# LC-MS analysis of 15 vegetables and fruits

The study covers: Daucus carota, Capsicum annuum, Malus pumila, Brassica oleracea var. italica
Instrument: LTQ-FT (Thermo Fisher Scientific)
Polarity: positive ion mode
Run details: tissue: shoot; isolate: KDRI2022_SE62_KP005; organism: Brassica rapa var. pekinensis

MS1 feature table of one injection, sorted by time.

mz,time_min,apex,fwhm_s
1086.337,104.40,1.2e4,47
565.570,104.40,9.4e3,41
670.709,104.40,9.2e3,24
466.411,104.40,7.6e3,63
514.290,104.40,6.2e3,44
536.301,104.43,6.8e3,13
378.249,104.43,5.8e3,36
628.504,104.47,1.8e4,15
846.060,104.47,9.6e3,37
450.270,104.47,8.6e3,88
470.264,104.47,7.1e3,12
632.349,104.47,6.7e3,12
422.384,104.47,5.2e3,19
366.214,104.47,4.5e3,26
1075.310,104.52,1.1e4,15
542.318,104.52,1.1e4,66
468.282,104.52,1.0e4,119
410.239,104.52,8.3e3,58
496.278,104.52,8.3e3,53
839.150,104.52,7.6e3,26
420.260,104.52,7.1e3,95
598.345,104.52,5.5e3,28
518.331,104.52,5.1e3,17
568.547,104.56,3.9e4,19
297.290,104.56,3.8e4,19
540.314,104.56,8.1e3,27
504.327,104.56,6.5e3,17
408.368,104.56,6.0e3,38
959.671,104.61,1.1e4,32
428.249,104.61,7.1e3,26
582.345,104.61,6.1e3,16
452.250,104.61,5.8e3,13
675.748,104.64,3.0e4,132
584.475,104.64,1.8e4,14
655.585,104.64,9.6e3,27
847.066,104.64,9.2e3,36
776.236,104.64,8.1e3,24
1015.309,104.64,6.2e3,38
924.272,104.68,1.3e4,33
522.306,104.68,7.2e3,19
